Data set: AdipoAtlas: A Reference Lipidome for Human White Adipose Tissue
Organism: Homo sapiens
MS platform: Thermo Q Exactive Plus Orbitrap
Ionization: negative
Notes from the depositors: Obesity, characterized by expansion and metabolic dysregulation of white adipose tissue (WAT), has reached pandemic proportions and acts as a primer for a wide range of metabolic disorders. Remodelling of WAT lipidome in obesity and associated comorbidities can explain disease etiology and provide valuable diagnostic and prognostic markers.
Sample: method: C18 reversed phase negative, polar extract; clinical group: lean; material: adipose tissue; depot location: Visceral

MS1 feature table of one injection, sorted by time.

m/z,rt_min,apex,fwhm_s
614.536,17.48,4.3e4,9
812.581,17.49,9.8e5,13
572.481,17.49,5.8e5,9
854.553,17.49,3.7e5,13
816.576,17.49,2.7e5,14
599.500,17.49,1.5e5,8
922.540,17.49,1.4e5,9
650.497,17.49,1.4e5,9
880.568,17.49,1.3e5,10
608.506,17.49,9.9e4,8
774.544,17.49,9.1e4,9
762.565,17.49,6.5e4,12
906.584,17.49,6.2e4,12
362.941,17.49,5.2e4,28
990.527,17.49,5.0e4,7
776.535,17.49,4.1e4,7
254.917,17.49,3.6e4,28
138.860,17.50,7.2e4,34
884.563,17.50,4.7e4,12
304.914,17.50,4.3e4,32
310.931,17.51,1.4e5,30
294.953,17.51,6.1e4,29
102.957,17.52,6.2e4,29
129.976,17.52,5.2e4,29
306.919,17.52,3.5e4,26
226.966,17.52,1.6e5,4
248.960,17.53,3.7e5,30
855.594,17.53,1.7e5,15
164.927,17.53,5.6e4,30
922.577,17.53,4.4e4,15
242.943,17.54,3.2e5,31
316.948,17.54,2.3e5,29
160.976,17.54,6.1e4,11
446.906,17.54,5.6e4,27
452.922,17.54,5.3e4,14
238.931,17.54,4.1e4,29
226.966,17.55,1.5e5,7
854.591,17.58,3.2e5,16
384.935,17.58,8.1e4,27
100.905,17.59,1.2e5,8
178.978,17.63,1.6e5,13
378.918,17.63,1.2e5,28
834.488,17.63,1.2e5,8
263.877,17.63,3.9e4,30
134.865,17.64,7.2e5,16
638.517,17.64,6.8e4,7
160.976,17.64,5.5e4,7
856.598,17.64,4.9e4,13
902.475,17.64,4.9e4,8
726.498,17.64,4.6e4,6
860.503,17.64,4.4e4,6
882.584,17.64,4.3e4,6
763.597,17.64,4.2e4,9
657.550,17.64,3.2e4,7
602.492,17.65,9.6e5,6
724.528,17.65,8.6e5,9
878.591,17.65,5.3e5,9
766.500,17.65,3.3e5,8
792.554,17.65,2.9e5,10
629.511,17.65,2.1e5,5
742.539,17.65,1.5e5,11
792.516,17.65,1.2e5,7
946.578,17.65,7.5e4,6
824.581,17.65,5.9e4,11
1266.034,17.65,5.6e4,6
814.597,17.65,3.3e5,9
680.508,17.65,3.1e5,7
608.526,17.65,2.1e5,9
239.059,17.65,6.4e4,9
856.569,17.66,6.0e4,7
592.511,17.66,3.8e4,6
789.584,17.67,2.4e5,11
656.547,17.67,8.1e4,7
313.078,17.67,3.8e4,7
568.521,17.68,8.5e4,9
911.571,17.70,3.9e4,7
1008.537,17.70,3.3e4,6
788.581,17.73,4.8e5,11
134.866,17.73,4.1e5,9
843.583,17.73,1.8e5,11
790.588,17.73,6.2e4,8
715.573,17.73,4.8e4,14
914.535,17.73,4.2e4,9
736.528,17.74,1.4e5,13
100.905,17.74,1.1e5,3
804.614,17.75,5.0e4,4
134.865,17.77,3.8e5,6
112.985,17.79,9.1e5,2
807.585,17.79,3.7e5,17
139.007,17.79,2.3e5,8
846.547,17.79,2.2e5,19
794.547,17.79,9.9e4,19
790.539,17.79,6.8e4,10
804.615,17.79,6.5e4,3
934.534,17.79,5.7e4,19
800.581,17.79,4.9e4,12
827.628,17.79,4.5e4,30
816.582,17.79,4.3e4,7
745.556,17.80,4.6e4,7
778.607,17.83,4.4e4,7
872.563,17.84,7.2e5,21
780.566,17.84,4.8e5,15
115.920,17.84,5.8e4,2
808.587,17.84,5.7e4,13
201.146,17.84,3.7e4,16
178.978,17.84,1.2e5,2
744.553,17.84,8.6e4,8
772.549,17.84,4.2e4,11
750.544,17.84,3.6e4,4
596.526,17.84,3.2e4,10
112.985,17.85,9.1e5,2
255.233,17.85,4.1e4,13
718.538,17.86,3.5e4,11
112.985,17.87,9.0e5,3
112.985,17.89,9.8e5,2
139.007,17.90,2.2e5,9
822.565,17.91,8.9e4,11
146.961,17.91,7.6e4,12
581.526,17.91,4.2e4,11
804.626,17.91,3.3e4,17
100.905,17.92,1.2e5,12
112.985,17.94,1.1e6,4
768.554,17.94,1.6e5,13
795.550,17.94,4.3e4,19
134.865,17.95,4.6e5,8
857.600,17.95,1.0e5,9
115.920,17.95,7.7e4,7
935.537,17.95,3.5e4,17
171.066,17.96,5.4e4,22
132.868,17.97,8.0e5,19
584.526,17.97,3.5e5,9
226.966,17.97,4.3e4,4
844.563,17.97,3.6e4,11
134.865,17.98,4.8e5,5
922.579,17.98,3.1e5,13
801.612,17.98,2.7e5,11
940.550,17.98,1.2e5,27
853.644,17.98,4.3e4,27
1008.537,17.98,4.2e4,9
880.607,18.00,1.8e5,24
716.523,18.03,4.2e5,11
742.539,18.03,3.3e5,12
990.566,18.03,6.1e4,12
206.972,18.05,2.0e5,21
784.511,18.06,3.4e4,10
772.594,18.06,3.2e4,10
736.528,18.08,1.3e5,13
226.966,18.08,6.4e4,6
790.560,18.08,3.5e4,15
157.012,18.10,6.3e4,9
206.972,18.14,2.0e5,5
139.007,18.15,2.3e5,10
834.526,18.15,1.1e5,9
857.610,18.15,7.9e4,13
830.631,18.15,3.2e4,6
798.565,18.16,5.8e4,11
132.868,18.16,8.8e5,5
134.865,18.16,4.8e5,15
628.552,18.16,7.3e4,10
146.961,18.17,9.2e4,16
834.603,18.20,3.7e4,13
108.935,18.23,1.2e5,11
596.526,18.23,8.0e4,10
792.576,18.24,1.6e5,17
898.579,18.26,8.2e5,19
966.566,18.26,2.6e5,18
833.601,18.26,2.1e5,15
820.563,18.26,9.4e4,18
770.568,18.26,6.0e4,6
888.550,18.26,4.8e4,18
882.553,18.26,3.3e4,17
206.972,18.27,2.1e5,6
178.978,18.27,2.0e5,74
1028.536,18.27,4.1e4,14
751.547,18.28,2.0e5,11
960.549,18.28,6.1e4,18
226.966,18.29,1.2e5,8
134.865,18.30,5.7e5,7
750.544,18.30,4.1e5,11
712.528,18.30,1.1e5,11
818.532,18.30,4.8e4,11
752.550,18.30,4.7e4,11
132.868,18.31,1.2e6,6
1102.540,18.35,3.5e4,15
744.545,18.35,6.5e4,11
226.966,18.36,1.8e5,4
134.865,18.38,6.3e5,5
742.539,18.38,5.2e5,11
777.613,18.38,2.9e5,16
568.531,18.38,1.7e5,10
629.480,18.38,8.1e4,9
810.526,18.38,6.8e4,10
840.612,18.38,4.6e4,15
842.531,18.38,3.5e4,9
774.544,18.39,2.9e5,10
655.496,18.39,1.4e5,12
160.976,18.39,8.2e4,17
1034.553,18.39,8.1e4,20
845.599,18.39,5.5e4,10
139.007,18.41,2.4e5,22
